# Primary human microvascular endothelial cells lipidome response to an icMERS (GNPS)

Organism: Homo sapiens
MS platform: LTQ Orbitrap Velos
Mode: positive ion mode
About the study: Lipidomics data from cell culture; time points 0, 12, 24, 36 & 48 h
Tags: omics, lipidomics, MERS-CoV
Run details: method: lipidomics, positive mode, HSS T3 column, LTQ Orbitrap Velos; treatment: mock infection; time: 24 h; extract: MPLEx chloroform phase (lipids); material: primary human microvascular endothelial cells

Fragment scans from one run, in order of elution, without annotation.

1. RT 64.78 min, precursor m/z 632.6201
data:
  95.085: 3
  109.100: 3
  252.267: 12
  253.271: 12
  254.274: 3
  264.267: 88
  265.270: 100
  266.273: 24
  282.278: 23
  283.281: 24
  284.284: 6
  613.607: 8
  614.612: 7
  632.626: 7

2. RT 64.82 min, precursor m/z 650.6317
data:
  366.423: 3
  368.383: 2
  508.947: 3
  509.717: 3
  534.669: 3
  590.599: 2
  592.669: 7
  594.729: 2
  604.663: 4
  614.802: 2
  615.690: 6
  618.755: 3
  632.704: 100
  633.671: 64

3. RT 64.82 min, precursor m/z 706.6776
data:
  95.085: 3
  123.116: 2
  124.999: 2
  184.072: 100
  264.268: 2
  327.076: 6
  328.081: 6
  407.310: 2
  409.329: 3
  453.217: 12
  454.219: 17
  579.357: 6
  580.360: 26
  706.671: 7

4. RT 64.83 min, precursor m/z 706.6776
data:
  184.035: 29
  407.344: 7
  409.412: 7
  579.376: 29
  580.374: 100
  581.336: 5
  601.575: 11
  630.676: 12
  646.608: 4
  648.662: 29
  650.456: 6
  671.772: 8
  688.765: 40
  689.654: 30

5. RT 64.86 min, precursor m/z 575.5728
data:
  267.217: 13
  281.208: 16
  295.249: 15
  309.322: 16
  323.274: 18
  337.299: 13
  351.320: 15
  365.353: 17
  379.393: 13
  393.337: 13
  407.335: 16
  435.422: 13
  449.422: 13
  557.601: 100

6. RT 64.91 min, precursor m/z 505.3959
data:
  109.142: 12
  123.157: 13
  137.144: 7
  236.297: 5
  281.268: 5
  282.285: 7
  283.299: 17
  295.170: 5
  365.441: 7
  393.265: 8
  449.399: 10
  469.466: 8
  487.559: 100
  488.493: 8

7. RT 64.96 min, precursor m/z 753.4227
data:
  340.030: 21
  361.398: 32
  379.384: 100
  380.153: 2
  697.689: 2
  734.610: 2
  735.696: 10
  736.463: 35

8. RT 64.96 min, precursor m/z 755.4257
data:
  340.022: 24
  341.056: 14
  341.996: 24
  361.367: 31
  362.390: 18
  379.374: 100
  380.452: 54
  381.412: 78
  697.891: 4
  698.744: 4
  699.643: 6
  736.258: 5
  737.408: 33
  738.425: 94

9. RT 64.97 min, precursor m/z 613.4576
data:
  264.267: 51
  265.271: 15
  389.209: 10
  412.413: 2
  445.271: 89
  483.323: 5
  496.543: 15
  500.326: 27
  501.333: 100
  539.385: 16
  550.591: 3
  556.391: 2
  557.396: 83
  613.459: 28

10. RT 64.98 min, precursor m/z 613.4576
data:
  264.300: 15
  265.270: 3
  445.372: 3
  496.605: 6
  500.592: 2
  501.365: 25
  539.414: 2
  550.612: 3
  557.375: 100
  594.687: 2
  595.620: 2

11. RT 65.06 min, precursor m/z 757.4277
data:
  341.978: 26
  343.033: 11
  361.413: 19
  362.416: 23
  363.399: 40
  379.335: 36
  380.386: 69
  381.397: 100
  382.423: 22
  697.825: 10
  721.785: 9
  738.853: 25
  739.771: 69
  740.414: 92

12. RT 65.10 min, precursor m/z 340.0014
data:
  91.008: 5
  104.016: 4
  105.023: 3
  121.018: 4
  124.022: 3
  130.991: 54
  168.987: 2
  196.982: 13
  216.989: 3
  218.984: 7
  230.019: 5
  263.010: 3
  276.041: 53
  340.003: 100

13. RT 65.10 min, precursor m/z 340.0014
data:
  104.105: 20
  124.008: 6
  131.075: 6
  218.989: 23
  225.164: 3
  230.146: 4
  263.067: 22
  266.328: 3
  276.056: 100
  284.213: 7
  298.248: 3
  321.353: 5

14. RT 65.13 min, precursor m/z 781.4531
data:
  389.461: 3
  390.330: 7
  391.281: 3
  392.407: 9
  393.382: 7
  420.401: 3
  639.687: 31
  640.671: 100
  641.453: 3
  724.726: 3
  725.690: 4
  762.913: 5
  763.816: 17
  764.716: 4

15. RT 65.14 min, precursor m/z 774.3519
data:
  184.047: 38
  378.328: 5
  379.383: 3
  390.290: 4
  392.286: 7
  393.262: 5
  460.364: 4
  461.406: 5
  632.667: 6
  633.641: 100
  713.724: 3
  717.458: 4
  755.726: 26
  756.697: 15

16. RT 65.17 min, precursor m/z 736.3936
data:
  139.073: 5
  184.072: 100
  185.076: 26
  186.076: 13
  214.112: 3
  255.158: 9
  369.385: 3
  437.712: 4
  503.539: 4
  590.969: 4
  664.551: 3
  667.911: 4

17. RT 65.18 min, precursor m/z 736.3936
data:
  184.116: 36
  185.069: 15
  186.044: 10
  255.235: 10
  361.372: 8
  379.284: 9
  551.463: 17
  563.738: 7
  676.776: 9
  700.769: 14
  701.732: 48
  717.814: 34
  718.766: 100
  719.678: 34

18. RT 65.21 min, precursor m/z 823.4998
data:
  184.038: 100
  185.083: 14
  362.340: 2
  449.435: 1
  462.401: 14
  463.384: 14
  682.684: 1
  764.686: 2
  767.757: 3
  778.839: 2
  787.954: 1
  804.901: 3
  805.810: 15
  806.494: 36

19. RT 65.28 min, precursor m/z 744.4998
data:
  184.092: 16
  462.393: 5
  474.478: 5
  516.677: 7
  603.548: 100
  684.752: 8
  686.752: 7
  688.856: 7
  698.740: 5
  708.769: 7
  712.724: 5
  725.802: 22
  726.777: 83
  727.754: 9

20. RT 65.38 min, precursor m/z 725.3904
data:
  333.366: 24
  339.967: 18
  351.348: 78
  364.346: 19
  365.294: 9
  459.192: 8
  515.494: 7
  613.595: 8
  651.727: 9
  668.935: 10
  669.591: 100
  706.683: 16
  707.695: 67
  708.453: 43

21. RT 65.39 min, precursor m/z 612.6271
data:
  155.104: 2
  169.192: 3
  262.236: 100
  264.238: 7
  355.061: 4
  356.135: 3
  357.079: 5
  507.563: 3
  529.586: 3
  547.582: 4
  577.631: 2
  593.622: 3
  594.621: 13
  595.586: 5

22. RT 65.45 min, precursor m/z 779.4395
data:
  339.984: 15
  371.001: 11
  372.094: 5
  373.022: 6
  405.486: 10
  594.152: 5
  608.269: 6
  622.222: 6
  636.278: 7
  654.746: 5
  655.693: 5
  744.690: 7
  760.685: 5
  762.334: 100

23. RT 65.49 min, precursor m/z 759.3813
data:
  184.124: 37
  281.046: 31
  282.080: 15
  364.297: 14
  392.406: 15
  393.339: 16
  429.130: 12
  430.160: 18
  503.165: 22
  504.112: 47
  605.691: 18
  699.759: 13
  740.812: 56
  741.810: 100

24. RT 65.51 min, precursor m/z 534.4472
data:
  155.090: 13
  268.288: 17
  284.295: 22
  296.331: 10
  408.444: 5
  490.541: 5
  492.564: 7
  498.583: 9
  504.558: 7
  506.678: 6
  515.657: 12
  516.606: 100
  517.561: 17

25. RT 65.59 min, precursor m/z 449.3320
data:
  100.128: 7
  141.151: 72
  142.178: 65
  289.190: 20
  290.151: 85
  291.216: 100
  295.357: 11
  307.301: 9
  308.195: 12
  309.283: 44
  365.417: 20
  391.472: 13
  431.446: 95
  432.452: 12

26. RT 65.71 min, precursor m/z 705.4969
data:
  184.072: 3
  327.076: 28
  453.216: 70
  579.357: 100
  705.497: 69

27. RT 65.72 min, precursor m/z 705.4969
data:
  453.225: 11
  579.374: 100
  580.335: 5
  658.684: 1
  687.700: 2

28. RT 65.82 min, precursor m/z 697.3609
data:
  305.365: 10
  323.295: 52
  339.981: 12
  356.413: 34
  357.403: 9
  552.587: 3
  585.544: 8
  639.753: 6
  640.698: 15
  641.547: 100
  661.770: 3
  678.757: 25
  679.737: 47
  680.364: 35

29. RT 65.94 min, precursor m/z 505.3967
data:
  111.151: 7
  123.156: 14
  125.101: 10
  165.189: 9
  309.352: 9
  323.329: 8
  337.402: 7
  365.396: 11
  393.412: 9
  407.479: 8
  421.422: 10
  449.544: 11
  487.500: 100
  488.555: 10

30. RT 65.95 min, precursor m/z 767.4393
data:
  184.065: 3
  340.003: 17
  365.401: 9
  375.389: 38
  393.416: 100
  626.624: 6
  634.752: 3
  647.716: 3
  669.731: 3
  710.685: 3
  711.663: 16
  748.805: 7
  749.903: 35
  750.562: 21

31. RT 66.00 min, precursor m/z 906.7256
data:
  184.046: 100
  577.632: 4
  592.628: 11
  615.669: 4
  633.679: 5
  723.869: 5
  765.784: 29
  846.877: 3
  847.918: 5
  856.017: 4
  871.961: 15
  887.927: 5
  889.002: 13
  890.018: 7

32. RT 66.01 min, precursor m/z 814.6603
data:
  184.080: 49
  474.481: 1
  475.402: 4
  476.403: 3
  477.374: 2
  630.621: 10
  673.912: 10
  674.697: 100
  755.844: 2
  757.764: 1
  779.684: 1
  797.733: 23

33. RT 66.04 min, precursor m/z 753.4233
data:
  340.022: 21
  361.353: 37
  364.404: 1
  379.323: 100
  379.968: 2
  392.381: 2
  393.423: 1
  622.616: 1
  669.520: 2
  696.643: 7
  697.683: 7
  718.727: 1
  734.603: 7
  736.232: 58

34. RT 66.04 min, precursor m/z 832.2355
data:
  149.044: 10
  184.072: 100
  185.076: 14
  221.083: 19
  225.042: 5
  239.094: 6
  281.050: 20
  285.008: 5
  299.060: 13
  341.016: 11
  355.068: 55
  359.027: 6
  415.035: 12
  429.086: 5

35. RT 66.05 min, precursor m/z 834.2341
data:
  149.044: 51
  184.072: 50
  221.083: 69
  225.042: 24
  281.050: 62
  283.047: 25
  285.008: 27
  299.060: 38
  341.016: 29
  355.068: 100
  356.069: 48
  357.066: 62
  359.027: 20
  417.032: 21

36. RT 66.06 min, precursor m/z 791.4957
data:
  184.161: 5
  322.004: 25
  323.088: 5
  417.488: 24
  418.486: 55
  435.531: 51
  436.468: 100
  493.413: 5
  606.674: 6
  607.612: 27
  651.689: 5
  773.871: 6
  774.692: 13
  775.617: 29

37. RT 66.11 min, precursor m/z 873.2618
data:
  184.125: 22
  599.617: 19
  687.734: 100
  688.721: 68
  761.681: 9
  785.024: 9
  785.888: 9
  812.915: 14
  813.836: 27
  814.901: 21
  815.889: 11
  836.937: 14
  854.938: 82
  855.946: 57

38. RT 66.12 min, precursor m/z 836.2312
data:
  149.044: 48
  184.073: 54
  221.083: 58
  222.084: 25
  223.080: 30
  281.050: 39
  283.047: 40
  299.060: 27
  301.058: 27
  355.068: 60
  356.069: 53
  357.066: 100
  358.066: 33
  359.060: 27

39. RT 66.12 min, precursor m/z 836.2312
data:
  281.067: 15
  283.129: 22
  355.135: 44
  356.105: 45
  357.096: 85
  358.090: 34
  359.088: 25
  361.294: 16
  431.109: 11
  476.454: 100
  505.183: 13
  507.159: 11
  651.617: 15
  818.952: 28

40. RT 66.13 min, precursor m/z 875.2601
data:
  184.119: 25
  488.470: 21
  601.631: 56
  689.820: 37
  690.768: 100
  801.971: 17
  814.960: 31
  815.852: 47
  816.913: 31
  818.751: 20
  839.962: 40
  843.013: 18
  857.026: 93
  858.043: 100

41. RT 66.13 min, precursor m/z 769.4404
data:
  376.413: 17
  377.376: 20
  393.422: 80
  394.465: 34
  395.423: 52
  468.491: 17
  496.511: 15
  628.675: 71
  711.841: 26
  712.793: 26
  713.703: 20
  750.899: 28
  751.828: 100
  752.660: 42

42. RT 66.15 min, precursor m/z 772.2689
data:
  147.065: 14
  149.044: 40
  167.055: 5
  184.072: 9
  207.031: 20
  209.011: 4
  221.083: 100
  225.042: 52
  239.094: 29
  281.050: 38
  295.102: 26
  299.060: 25
  355.068: 10
  369.120: 10

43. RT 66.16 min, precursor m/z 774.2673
data:
  147.065: 17
  149.044: 50
  184.072: 37
  207.031: 21
  221.083: 100
  222.084: 24
  223.080: 24
  225.042: 53
  226.042: 13
  239.094: 29
  281.050: 31
  283.047: 16
  295.102: 20
  299.060: 20

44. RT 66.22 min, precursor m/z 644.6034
data:
  262.274: 41
  264.209: 3
  276.316: 4
  343.332: 1
  532.524: 2
  574.646: 2
  586.639: 5
  587.626: 1
  588.543: 10
  602.847: 1
  609.670: 3
  614.687: 10
  626.712: 100
  627.624: 9

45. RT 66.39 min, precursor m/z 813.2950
data:
  184.080: 30
  339.357: 3
  392.360: 3
  393.395: 3
  421.401: 3
  474.433: 14
  475.442: 23
  476.456: 4
  503.443: 4
  629.655: 33
  673.099: 5
  673.770: 100
  795.839: 25
  796.806: 12

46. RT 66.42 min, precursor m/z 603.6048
data:
  351.351: 8
  379.373: 8
  393.414: 8
  407.432: 9
  421.412: 11
  435.422: 11
  449.448: 11
  463.459: 12
  477.504: 11
  491.489: 8
  505.512: 9
  519.542: 13
  567.620: 10
  585.619: 100

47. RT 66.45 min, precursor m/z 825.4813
data:
  123.117: 1
  124.999: 3
  184.072: 100
  185.076: 9
  186.076: 1
  451.449: 3
  587.291: 7
  643.353: 7
  657.367: 5
  699.405: 2
  713.429: 48
  721.812: 1
  769.491: 36
  807.741: 1

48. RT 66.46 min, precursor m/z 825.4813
data:
  184.046: 4
  451.459: 63
  643.233: 1
  699.446: 6
  713.467: 4
  765.786: 1
  766.787: 2
  767.834: 2
  769.647: 44
  806.194: 1
  807.201: 8
  808.419: 100

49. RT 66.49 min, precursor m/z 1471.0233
data:
  574.229: 38
  831.658: 19
  848.759: 27
  853.974: 19
  869.519: 34
  870.520: 100
  872.554: 20
  880.651: 22
  895.505: 43
  896.618: 40
  897.578: 22
  1353.032: 19
  1429.203: 22
  1453.220: 71

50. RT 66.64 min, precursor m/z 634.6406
data:
  264.315: 23
  265.300: 31
  266.297: 13
  268.322: 1
  282.326: 2
  283.291: 3
  284.308: 1
  368.428: 1
  369.444: 2
  370.447: 1
  604.704: 13
  614.729: 2
  616.682: 100
  617.628: 3

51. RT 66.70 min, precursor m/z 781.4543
data:
  291.361: 1
  293.359: 1
  340.022: 16
  389.397: 37
  390.161: 1
  406.034: 1
  407.405: 100
  725.601: 2
  762.610: 3
  763.672: 8
  764.487: 23

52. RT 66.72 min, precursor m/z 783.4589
data:
  183.982: 5
  339.991: 15
  340.974: 9
  341.972: 13
  389.402: 45
  390.417: 25
  391.426: 39
  407.364: 100
  408.402: 64
  409.416: 77
  723.574: 5
  725.649: 5
  765.041: 14
  766.188: 77

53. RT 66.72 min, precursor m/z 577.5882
data:
  93.069: 7
  95.085: 34
  97.100: 20
  109.101: 32
  111.116: 16
  121.100: 17
  123.116: 25
  125.132: 7
  135.116: 14
  137.132: 15
  149.132: 11
  151.147: 8
  559.581: 10
  577.596: 100

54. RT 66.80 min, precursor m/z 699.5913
data:
  167.161: 1
  181.165: 1
  269.262: 6
  357.290: 53
  375.283: 16
  385.272: 2
  411.339: 2
  429.321: 100
  447.341: 3
  681.034: 7
  681.654: 48

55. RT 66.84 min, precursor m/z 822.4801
data:
  184.056: 100
  467.388: 42
  495.438: 56
  521.536: 41
  523.573: 19
  549.470: 73
  577.612: 57
  605.706: 74
  633.754: 16
  637.763: 12
  681.694: 14
  787.990: 20
  804.936: 37
  805.861: 27

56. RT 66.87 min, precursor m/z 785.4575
data:
  184.143: 17
  342.036: 17
  343.081: 7
  389.449: 12
  390.439: 33
  391.438: 35
  392.484: 17
  407.359: 22
  408.490: 60
  409.459: 100
  411.464: 14
  766.657: 17
  767.810: 55
  768.590: 48

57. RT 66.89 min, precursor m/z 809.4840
data:
  121.100: 3
  124.999: 3
  126.984: 2
  184.072: 100
  185.076: 10
  186.077: 3
  190.925: 2
  274.960: 2
  363.171: 5
  375.170: 5
  497.783: 2
  524.571: 3
  706.930: 2
  753.584: 3

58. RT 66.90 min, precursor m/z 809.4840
data:
  184.014: 70
  419.330: 18
  475.373: 20
  479.475: 15
  667.736: 45
  668.853: 57
  697.721: 17
  749.538: 18
  752.043: 18
  752.883: 22
  753.699: 100
  790.841: 52
  791.858: 77
  792.615: 33

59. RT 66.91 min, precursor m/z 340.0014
data:
  91.008: 1
  104.016: 2
  105.023: 1
  121.018: 2
  124.022: 1
  130.991: 13
  168.988: 1
  196.982: 5
  216.988: 1
  218.984: 4
  230.018: 1
  263.010: 1
  276.041: 23
  340.003: 100

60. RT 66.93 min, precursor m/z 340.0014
data:
  104.138: 12
  124.067: 4
  131.088: 5
  219.013: 16
  263.065: 29
  266.237: 4
  276.046: 100
  282.156: 7
  284.281: 4
  294.081: 4
  304.239: 10
  312.351: 4
  322.349: 22
  323.357: 7
